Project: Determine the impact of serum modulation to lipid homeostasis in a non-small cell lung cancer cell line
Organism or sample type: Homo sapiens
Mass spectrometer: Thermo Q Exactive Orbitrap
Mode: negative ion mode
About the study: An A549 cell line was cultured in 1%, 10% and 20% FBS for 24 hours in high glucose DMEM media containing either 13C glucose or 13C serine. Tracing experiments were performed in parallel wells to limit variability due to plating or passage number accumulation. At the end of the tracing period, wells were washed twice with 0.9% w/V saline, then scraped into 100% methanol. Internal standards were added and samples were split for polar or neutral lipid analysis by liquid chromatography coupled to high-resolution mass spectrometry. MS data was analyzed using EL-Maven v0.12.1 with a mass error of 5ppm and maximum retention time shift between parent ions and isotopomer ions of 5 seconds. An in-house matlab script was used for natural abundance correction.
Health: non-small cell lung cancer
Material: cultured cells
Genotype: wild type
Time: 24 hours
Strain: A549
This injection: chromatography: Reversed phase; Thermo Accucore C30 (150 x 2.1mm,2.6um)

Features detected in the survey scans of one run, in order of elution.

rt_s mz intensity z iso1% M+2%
134 289.130 6.7e4 - - -
134 423.180 6.5e4 - - -
134 407.148 5.3e4 - - -
134 345.156 9.8e4 - - -
134 203.083 8.2e4 - - -
134 213.016 7.3e4 - - -
134 401.182 6.4e4 - - -
134 393.169 6.4e4 - - -
134 393.133 6.2e4 - - -
134 429.214 4.9e4 - - -
134 269.103 4.8e4 - - -
134 239.093 4.7e4 - - -
134 315.109 4.6e4 - - -
134 411.179 4.3e4 - - -
135 271.119 9.7e4 - - -
135 357.156 7.6e4 - - -
135 299.150 6.5e4 - - -
135 313.130 6.4e4 - - -
135 285.135 4.9e4 - - -
135 437.159 4.4e4 - - -
135 301.129 8.7e4 - - -
135 257.140 8.2e4 - - -
135 387.203 8.1e4 - - -
135 299.114 6.4e4 - - -
135 249.988 6.1e4 - - -
135 293.080 5.5e4 - - -
135 303.109 5.0e4 - - -
135 419.193 4.9e4 - - -
135 369.156 4.9e4 - - -
135 413.183 4.3e4 - - -
136 329.161 1.4e5 1 18 -
136 280.134 1.4e5 - - -
136 343.140 9.6e4 - - -
136 327.145 8.0e4 - - -
136 259.119 7.3e4 - - -
136 385.187 6.6e4 - - -
136 331.177 6.3e4 - - -
136 317.161 5.7e4 - - -
136 387.167 5.6e4 - - -
136 451.211 5.5e4 - - -
